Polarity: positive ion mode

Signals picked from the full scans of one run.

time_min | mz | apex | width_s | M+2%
16.95 | 545.457 | 3.2e1 | 5 | -
16.95 | 559.481 | 3.1e1 | 7 | -
16.95 | 506.457 | 2.4e1 | 4 | -
16.95 | 713.642 | 2.0e1 | 4 | -
16.96 | 536.506 | 4.3e1 | 6 | -
16.96 | 657.584 | 4.1e1 | 7 | -
16.96 | 579.545 | 4.0e1 | 4 | -
16.96 | 690.653 | 3.9e1 | 5 | -
16.96 | 371.275 | 2.4e1 | 5 | -
16.96 | 727.625 | 2.3e1 | 3 | -
16.96 | 503.418 | 2.1e1 | 5 | -
16.97 | 633.585 | 4.9e1 | 5 | -
16.97 | 680.658 | 4.7e1 | 6 | -
16.97 | 601.532 | 4.3e1 | 9 | -
16.97 | 565.534 | 4.1e1 | 12 | -
16.97 | 498.487 | 2.5e1 | 8 | -
16.97 | 694.635 | 2.1e1 | 4 | -
16.98 | 672.611 | 4.7e1 | 3 | -
16.98 | 577.532 | 4.4e1 | 5 | -
16.98 | 551.520 | 4.4e1 | 4 | -
16.98 | 684.614 | 4.1e1 | 5 | -
16.98 | 586.506 | 3.9e1 | 4 | -
16.98 | 393.294 | 3.5e1 | 3 | -
16.98 | 102.129 | 3.2e1 | 16 | -
16.98 | 613.513 | 3.0e1 | 6 | -
16.98 | 584.595 | 2.6e1 | 4 | -
16.98 | 523.486 | 2.4e1 | 4 | -
16.98 | 102.090 | 2.2e1 | 4 | -
16.98 | 725.638 | 1.9e1 | 4 | -
16.99 | 608.593 | 7.3e1 | 7 | -
16.99 | 648.630 | 6.9e1 | 5 | -
16.99 | 593.564 | 4.3e1 | 4 | -
16.99 | 652.656 | 3.9e1 | 3 | -
16.99 | 663.451 | 3.7e1 | 5 | -
16.99 | 542.542 | 2.7e1 | 5 | -
16.99 | 493.432 | 2.3e1 | 3 | -
17.00 | 632.594 | 6.4e1 | 25 | -
17.00 | 623.607 | 4.6e1 | 4 | -
17.00 | 674.639 | 4.5e1 | 8 | -
17.00 | 577.377 | 2.2e1 | 5 | -
17.00 | 691.522 | 2.1e1 | 5 | -
17.01 | 182.192 | 5.4e1 | 7 | -
17.01 | 631.582 | 3.6e1 | 3 | -
17.01 | 688.649 | 3.5e1 | 5 | -
17.01 | 561.502 | 3.2e1 | 9 | -
17.01 | 445.311 | 3.2e1 | 6 | -
17.01 | 708.513 | 2.5e1 | 5 | -
17.01 | 647.594 | 4.1e1 | 4 | -
17.01 | 487.352 | 2.9e1 | 11 | -
17.01 | 605.411 | 1.9e1 | 5 | -
17.01 | 555.412 | 1.8e1 | 4 | -
17.02 | 600.529 | 5.1e1 | 4 | -
17.02 | 952.590 | 4.6e1 | 3 | -
17.04 | 374.300 | 8.4e1 | 3 | -
17.04 | 282.278 | 4.6e1 | 3 | -
17.04 | 198.184 | 4.4e1 | 3 | -
17.04 | 229.200 | 4.2e1 | 4 | -
17.04 | 721.544 | 4.1e1 | 6 | -
17.04 | 211.167 | 3.7e1 | 5 | -
17.04 | 431.319 | 3.6e1 | 2 | -
17.04 | 209.151 | 3.6e1 | 4 | -
17.04 | 249.170 | 2.9e1 | 4 | -
17.04 | 976.555 | 2.8e1 | 5 | -
17.04 | 655.571 | 2.7e1 | 5 | -
17.04 | 691.478 | 2.6e1 | 3 | -
17.04 | 547.466 | 2.3e1 | 5 | -
17.04 | 633.454 | 2.2e1 | 4 | -
17.05 | 268.262 | 6.9e1 | 3 | -
17.05 | 613.481 | 6.7e1 | 2 | -
17.05 | 376.311 | 5.2e1 | 4 | -
17.05 | 340.025 | 4.6e1 | 3 | -
17.05 | 658.610 | 3.6e1 | 3 | -
17.05 | 377.322 | 1.9e1 | 3 | -
17.06 | 649.639 | 8.2e1 | 4 | -
17.06 | 1275.916 | 2.8e1 | 3 | -
17.06 | 112.087 | 2.8e1 | 4 | -
17.06 | 410.331 | 2.7e1 | 5 | -
17.06 | 720.724 | 2.6e1 | 6 | -
17.06 | 354.340 | 1.8e1 | 4 | -
17.06 | 366.328 | 1.6e1 | 4 | -
17.06 | 685.431 | 7.2e1 | 4 | -
17.06 | 570.466 | 2.4e1 | 6 | -
17.07 | 617.549 | 5.0e1 | 6 | -
17.07 | 644.596 | 4.7e1 | 3 | -
17.07 | 934.501 | 4.4e1 | 5 | -
17.07 | 661.621 | 3.7e1 | 4 | -
17.07 | 928.554 | 2.9e1 | 5 | -
17.08 | 893.471 | 4.1e1 | 7 | -
17.08 | 968.610 | 3.3e1 | 4 | -
17.08 | 599.507 | 3.2e1 | 6 | -
17.08 | 561.496 | 3.1e1 | 3 | -
17.08 | 484.379 | 2.1e1 | 4 | -
17.08 | 541.537 | 2.1e1 | 6 | -
17.08 | 519.446 | 1.9e1 | 6 | -
17.09 | 639.647 | 3.0e1 | 4 | -
17.09 | 935.490 | 2.1e1 | 5 | -
17.10 | 933.519 | 6.5e1 | 6 | -
17.10 | 672.625 | 5.6e1 | 8 | -
17.10 | 595.575 | 5.3e1 | 3 | -
17.10 | 657.587 | 4.7e1 | 7 | -
